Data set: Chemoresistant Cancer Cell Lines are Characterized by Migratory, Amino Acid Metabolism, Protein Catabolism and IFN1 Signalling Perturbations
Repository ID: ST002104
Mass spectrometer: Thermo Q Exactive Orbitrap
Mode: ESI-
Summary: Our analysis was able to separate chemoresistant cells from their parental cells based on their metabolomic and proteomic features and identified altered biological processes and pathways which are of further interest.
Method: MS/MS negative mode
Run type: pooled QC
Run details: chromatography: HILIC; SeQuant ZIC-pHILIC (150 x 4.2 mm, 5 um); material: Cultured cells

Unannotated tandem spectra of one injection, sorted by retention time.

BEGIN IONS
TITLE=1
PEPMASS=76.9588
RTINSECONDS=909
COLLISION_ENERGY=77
76.9588 999
74.3601 129
74.3708 111
END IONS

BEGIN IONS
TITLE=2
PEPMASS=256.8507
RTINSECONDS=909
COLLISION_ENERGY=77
92.9278 999
94.9248 24
198.8921 18
96.9220 13
END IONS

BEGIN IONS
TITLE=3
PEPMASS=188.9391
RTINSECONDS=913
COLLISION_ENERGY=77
59.9851 999
56.9956 260
188.9391 114
114.9646 25
80.0116 23
60.9885 13
92.9278 12
END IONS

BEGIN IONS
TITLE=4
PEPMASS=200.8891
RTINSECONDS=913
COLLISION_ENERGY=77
94.9249 999
92.9278 27
END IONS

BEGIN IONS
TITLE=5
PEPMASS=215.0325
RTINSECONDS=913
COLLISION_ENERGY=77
94.9249 999
92.9278 485
78.9589 145
92.0659 104
96.9220 96
59.0135 45
END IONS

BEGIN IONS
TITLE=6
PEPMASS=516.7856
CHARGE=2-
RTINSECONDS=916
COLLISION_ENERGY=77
400.8674 999
92.9278 821
188.9392 422
94.9248 334
294.9029 328
206.9500 239
312.9141 231
92.0661 129
256.8499 109
356.9032 102
78.9590 84
198.8913 75
258.8472 74
506.8332 56
200.8883 52
352.8622 44
80.0114 32
114.9650 30
316.8054 26
162.9591 25
170.3793 25
125.1331 24
END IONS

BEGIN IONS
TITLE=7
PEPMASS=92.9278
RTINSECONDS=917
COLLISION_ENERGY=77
92.9278 999
59.1397 24
50.6249 19
END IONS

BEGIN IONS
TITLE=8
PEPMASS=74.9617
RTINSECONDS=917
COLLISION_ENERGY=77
74.9617 999
56.8060 149
70.5474 145
59.8031 125
END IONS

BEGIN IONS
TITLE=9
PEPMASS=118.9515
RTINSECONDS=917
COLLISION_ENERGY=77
74.9617 999
60.9929 188
92.0689 27
61.9881 21
70.0857 20
105.9533 19
END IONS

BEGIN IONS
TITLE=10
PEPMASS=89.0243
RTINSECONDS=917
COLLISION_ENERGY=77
89.0242 999
87.0086 39
71.0138 25
END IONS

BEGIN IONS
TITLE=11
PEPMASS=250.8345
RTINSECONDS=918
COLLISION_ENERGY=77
92.9278 999
94.9249 978
92.0661 28
152.8835 28
154.0121 24
210.8462 17
56.9206 15
92.0714 14
169.2047 14
END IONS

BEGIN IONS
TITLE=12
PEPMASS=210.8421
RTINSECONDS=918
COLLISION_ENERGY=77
94.9249 999
92.9278 948
78.9589 879
154.0118 98
71.0138 50
62.9639 32
92.0676 20
72.0088 14
END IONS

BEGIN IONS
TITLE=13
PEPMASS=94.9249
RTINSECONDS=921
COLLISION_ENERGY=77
94.9248 999
76.9698 166
92.2519 19
76.1313 17
69.4922 16
END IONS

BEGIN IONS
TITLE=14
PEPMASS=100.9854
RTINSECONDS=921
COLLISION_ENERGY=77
56.9955 999
60.9929 798
80.0116 79
60.0089 47
84.1207 21
END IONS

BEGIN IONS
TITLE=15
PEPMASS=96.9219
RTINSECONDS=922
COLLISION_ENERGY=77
60.9929 999
96.9218 315
92.0687 66
52.9698 34
END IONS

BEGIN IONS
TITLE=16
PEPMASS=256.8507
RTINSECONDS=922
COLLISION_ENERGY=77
92.9278 999
94.9249 24
198.8926 22
92.0657 16
206.9508 11
END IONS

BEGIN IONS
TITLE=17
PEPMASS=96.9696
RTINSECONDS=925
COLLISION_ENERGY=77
60.9929 999
80.2035 62
END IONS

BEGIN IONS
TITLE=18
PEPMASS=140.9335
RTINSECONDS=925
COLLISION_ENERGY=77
59.9852 999
56.9954 318
78.9186 168
60.4399 141
90.8150 141
103.6527 122
110.1529 116
62.2944 116
111.4149 113
END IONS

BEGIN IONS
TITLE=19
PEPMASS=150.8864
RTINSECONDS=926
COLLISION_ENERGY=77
92.9278 999
94.9251 12
END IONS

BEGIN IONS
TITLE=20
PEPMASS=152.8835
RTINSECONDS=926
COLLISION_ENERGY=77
94.9249 999
92.9278 467
92.0690 10
END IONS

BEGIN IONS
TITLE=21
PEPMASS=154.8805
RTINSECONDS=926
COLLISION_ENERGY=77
94.9248 999
96.9219 499
71.0136 17
END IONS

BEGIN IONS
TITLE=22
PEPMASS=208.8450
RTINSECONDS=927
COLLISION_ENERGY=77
92.9278 999
94.9248 16
78.9588 12
END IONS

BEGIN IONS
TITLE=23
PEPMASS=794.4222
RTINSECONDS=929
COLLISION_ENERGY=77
92.9278 999
94.9248 756
268.8006 226
152.8834 171
270.7971 170
96.9218 115
210.8416 108
150.8867 104
266.8033 86
208.8444 84
212.8390 72
92.0650 57
272.7948 56
154.8804 52
92.0712 36
326.7595 33
328.7572 24
399.1993 19
232.8245 19
643.1019 19
742.2499 18
695.0024 18
END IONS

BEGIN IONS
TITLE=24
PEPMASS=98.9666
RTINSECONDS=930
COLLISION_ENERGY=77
60.9928 999
92.0660 136
81.4783 69
71.4932 67
83.2254 67
50.8727 62
54.2304 62
END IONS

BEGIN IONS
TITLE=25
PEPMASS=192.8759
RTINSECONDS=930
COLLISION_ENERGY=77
94.9249 999
92.9278 515
92.0686 21
74.9617 13
END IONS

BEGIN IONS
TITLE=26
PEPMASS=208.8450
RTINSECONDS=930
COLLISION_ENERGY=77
92.9278 999
94.9250 12
END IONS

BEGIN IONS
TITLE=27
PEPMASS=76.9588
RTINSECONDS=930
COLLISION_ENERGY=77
76.9587 999
58.3918 128
71.2752 112
END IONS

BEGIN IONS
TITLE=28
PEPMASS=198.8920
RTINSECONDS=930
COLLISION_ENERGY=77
92.9278 999
162.8393 11
END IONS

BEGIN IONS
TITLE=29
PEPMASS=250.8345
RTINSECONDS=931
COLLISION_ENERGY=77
94.9249 999
92.9278 996
152.8835 38
92.0669 21
150.8862 17
239.7713 12
74.9621 12
108.9130 11
END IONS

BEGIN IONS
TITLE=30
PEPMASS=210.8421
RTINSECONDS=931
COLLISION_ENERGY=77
92.9278 999
94.9249 993
92.0676 17
END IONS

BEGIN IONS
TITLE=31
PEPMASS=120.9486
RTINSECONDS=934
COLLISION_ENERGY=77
76.9588 999
61.9881 250
60.9929 170
74.9618 28
66.9477 19
END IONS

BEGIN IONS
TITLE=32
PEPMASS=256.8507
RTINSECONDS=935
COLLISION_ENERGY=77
92.9278 999
94.9248 27
198.8923 22
96.9220 18
END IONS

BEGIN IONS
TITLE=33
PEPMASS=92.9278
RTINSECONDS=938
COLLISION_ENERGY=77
92.9278 999
90.1819 34
END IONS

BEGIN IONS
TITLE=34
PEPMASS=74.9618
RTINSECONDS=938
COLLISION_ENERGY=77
74.9618 999
58.9477 149
54.5534 140
END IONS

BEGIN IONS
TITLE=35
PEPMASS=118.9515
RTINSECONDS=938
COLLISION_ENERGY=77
74.9617 999
60.9930 217
61.9881 37
63.9734 22
END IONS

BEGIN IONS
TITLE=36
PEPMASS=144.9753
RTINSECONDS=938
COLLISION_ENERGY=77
101.0606 999
56.9955 771
60.9929 460
80.0116 76
102.0639 51
100.9851 44
60.0044 20
END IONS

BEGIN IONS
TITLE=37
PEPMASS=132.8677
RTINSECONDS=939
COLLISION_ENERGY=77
132.8676 999
92.9277 243
74.9617 90
92.0653 12
124.9778 7
116.8846 6
127.1404 6
76.0055 6
END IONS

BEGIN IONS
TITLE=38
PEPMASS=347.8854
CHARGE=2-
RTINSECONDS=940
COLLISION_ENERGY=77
59.9851 999
188.9391 691
206.9497 404
56.9956 364
294.9033 215
400.8675 159
312.9138 138
94.9249 52
356.9041 43
250.9398 42
162.9596 38
248.8950 35
80.0115 35
114.9648 25
92.0697 18
189.9421 17
92.0639 17
79.9574 16
96.9220 15
206.9297 15
401.8741 14
60.9885 12
END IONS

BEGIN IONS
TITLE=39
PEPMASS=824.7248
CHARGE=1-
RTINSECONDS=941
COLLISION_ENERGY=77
59.9851 999
400.8669 465
294.9030 264
506.8312 184
312.9139 182
188.9390 181
612.7939 156
206.9494 90
80.0116 79
356.9042 70
114.9648 64
92.0661 43
401.8712 35
79.9574 21
124.0079 16
613.7996 16
802.5312 14
100.9859 13
629.7508 13
295.9066 12
245.9091 11
60.9886 11
END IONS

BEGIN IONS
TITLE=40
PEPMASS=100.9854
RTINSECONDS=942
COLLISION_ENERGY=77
56.9955 999
60.9929 795
80.0117 75
60.0088 29
END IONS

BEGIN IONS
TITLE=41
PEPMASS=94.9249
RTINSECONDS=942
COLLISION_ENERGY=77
76.9699 999
94.9251 58
77.9696 52
75.9622 40
59.9670 36
79.9573 19
92.0679 14
END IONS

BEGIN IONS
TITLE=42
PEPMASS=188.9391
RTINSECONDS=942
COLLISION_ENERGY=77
59.9851 999
56.9955 275
188.9390 127
114.9647 24
80.0115 23
60.9886 13
END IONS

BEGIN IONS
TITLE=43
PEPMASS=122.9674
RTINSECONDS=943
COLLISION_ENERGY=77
79.9572 999
59.9851 306
56.9955 52
END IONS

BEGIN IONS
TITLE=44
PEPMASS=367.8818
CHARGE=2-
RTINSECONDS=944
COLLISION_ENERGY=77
59.9851 999
188.9390 614
56.9955 437
206.9495 366
294.9030 274
400.8666 246
312.9138 178
356.9045 63
162.9590 45
250.9394 45
80.0116 43
92.0677 31
114.9648 29
189.9420 26
506.8290 17
207.9532 14
60.9884 14
313.9160 13
190.9437 12
60.9931 12
295.9062 12
334.8969 10
END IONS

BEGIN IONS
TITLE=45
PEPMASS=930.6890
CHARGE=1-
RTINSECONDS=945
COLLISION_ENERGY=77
400.8672 999
188.9391 888
206.9496 463
612.7956 209
294.9034 180
312.9137 118
506.8308 114
718.7595 80
80.0116 71
114.9645 64
162.9598 59
401.8704 53
250.9394 51
356.9031 51
92.0702 34
92.0636 22
189.9433 21
100.9853 18
613.7999 16
124.0071 15
207.9525 14
68.0907 13
END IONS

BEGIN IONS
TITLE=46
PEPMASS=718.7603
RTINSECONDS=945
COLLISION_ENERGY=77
59.9851 999
56.9955 476
400.8673 259
294.9030 138
188.9390 118
506.8292 117
312.9138 111
206.9498 87
92.0674 86
356.9044 60
80.0118 49
114.9645 42
401.8721 17
60.9885 14
507.8299 11
162.9593 11
180.2027 10
109.0614 10
END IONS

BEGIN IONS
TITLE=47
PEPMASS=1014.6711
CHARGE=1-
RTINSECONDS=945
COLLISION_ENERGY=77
188.9391 999
206.9496 565
400.8673 538
506.8308 123
718.7603 104
824.7231 71
162.9593 63
294.9026 61
612.7946 55
250.9393 47
312.9134 43
401.8708 23
92.0645 22
79.9573 21
114.9647 20
189.9428 20
207.9527 15
124.0070 13
507.8342 13
92.0706 10
END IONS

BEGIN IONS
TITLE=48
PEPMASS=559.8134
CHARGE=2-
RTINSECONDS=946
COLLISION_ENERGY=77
400.8672 999
188.9390 579
294.9030 366
206.9498 364
312.9145 281
506.8313 267
612.7936 142
356.9030 111
401.8692 50
114.9647 37
250.9391 36
402.8722 32
162.9592 30
999.2825 23
718.7556 22
730.1268 21
630.7780 21
347.7530 20
192.4932 19
461.0784 19
168.3088 18
294.8701 18
END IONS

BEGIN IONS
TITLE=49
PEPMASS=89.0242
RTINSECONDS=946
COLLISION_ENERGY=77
89.0242 999
87.0088 27
END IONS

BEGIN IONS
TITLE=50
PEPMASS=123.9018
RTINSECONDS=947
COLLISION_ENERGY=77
79.9572 999
59.9851 644
123.9018 466
56.9956 112
92.0663 25
114.9646 15
75.9269 12
END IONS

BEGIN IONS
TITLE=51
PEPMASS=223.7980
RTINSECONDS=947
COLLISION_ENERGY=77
123.9018 999
125.8995 953
223.7983 66
83.0500 52
80.9165 35
134.8651 28
78.9187 25
92.0695 24
124.9054 20
132.8673 17
205.0872 16
96.0568 13
END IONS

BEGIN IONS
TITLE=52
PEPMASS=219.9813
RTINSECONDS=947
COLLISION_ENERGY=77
74.0246 999
123.9019 205
114.9375 72
171.9601 65
74.9619 33
78.9187 27
75.0283 26
96.9271 19
95.9162 18
116.9340 17
159.8995 14
166.0894 14
200.0452 14
END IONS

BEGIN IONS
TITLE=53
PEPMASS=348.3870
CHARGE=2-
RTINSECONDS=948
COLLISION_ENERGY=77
59.9851 999
188.9391 697
206.9496 351
56.9955 337
294.9030 169
400.8667 151
312.9142 145
162.9598 39
356.9033 34
80.0117 33
92.0686 31
114.9646 30
189.9425 24
250.9394 23
312.9487 17
314.7504 14
60.9885 13
190.9432 12
END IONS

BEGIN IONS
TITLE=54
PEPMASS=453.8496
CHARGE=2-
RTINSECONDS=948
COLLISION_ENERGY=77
188.9391 999
400.8671 714
206.9497 673
294.9030 469
312.9133 391
356.9035 205
250.9390 110
506.8304 100
80.0115 87
114.9647 73
92.0642 68
92.0700 65
162.9601 45
296.9077 45
207.9526 43
706.8849 39
857.6765 39
579.9218 38
212.9066 37
131.7460 36
127.4137 34
125.4371 34
END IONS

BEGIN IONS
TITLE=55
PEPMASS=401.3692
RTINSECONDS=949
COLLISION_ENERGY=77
59.9851 999
188.9390 661
206.9496 415
294.9032 193
56.9955 189
312.9138 159
356.9033 67
250.9393 46
162.9598 37
189.9420 20
114.9646 19
80.0116 16
207.9529 14
92.0663 14
60.9884 13
295.9065 12
END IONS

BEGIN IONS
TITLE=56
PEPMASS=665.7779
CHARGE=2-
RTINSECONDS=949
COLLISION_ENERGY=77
400.8672 999
188.9389 613
206.9498 361
506.8319 313
612.7950 284
294.9027 227
312.9143 193
92.0689 161
718.7585 155
356.9022 124
824.7242 76
559.8150 70
401.8697 59
250.9389 58
162.9597 54
1036.6417 37
930.6895 35
402.8658 31
507.8310 31
614.8077 27
994.3909 23
826.7404 22
END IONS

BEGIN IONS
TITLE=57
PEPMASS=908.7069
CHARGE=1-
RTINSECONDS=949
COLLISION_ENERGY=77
400.8670 999
188.9390 798
206.9493 398
612.7916 160
294.9023 147
92.0672 117
506.8308 98
718.7582 80
80.0118 72
312.9137 65
114.9646 55
356.9052 50
162.9599 45
401.8680 44
250.9377 34
82.9751 23
289.2489 21
END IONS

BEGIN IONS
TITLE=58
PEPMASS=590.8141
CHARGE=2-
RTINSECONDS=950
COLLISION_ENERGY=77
400.8671 999
294.9034 318
506.8316 301
188.9389 280
312.9140 250
206.9497 164
356.9036 114
401.8706 49
612.7971 37
92.0653 32
507.8363 21
114.9649 20
343.8951 19
268.9240 17
431.9110 17
506.7563 16
295.9060 16
123.9021 15
250.9395 13
92.0715 12
313.9186 11
443.9066 11
END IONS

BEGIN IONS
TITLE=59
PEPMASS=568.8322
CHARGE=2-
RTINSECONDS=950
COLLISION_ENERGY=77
400.8669 999
188.9391 425
294.9028 265
206.9495 220
312.9138 198
506.8318 112
356.9028 81
92.0664 75
718.7563 58
401.8693 56
612.7934 51
114.9646 47
100.9854 44
824.7221 41
343.8955 27
250.9396 23
431.9110 17
644.0165 15
1029.9536 15
295.9072 15
215.2864 15
217.1255 14
END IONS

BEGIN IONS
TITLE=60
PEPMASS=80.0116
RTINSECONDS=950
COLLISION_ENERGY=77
58.5521 999
62.2078 968
74.1721 965
END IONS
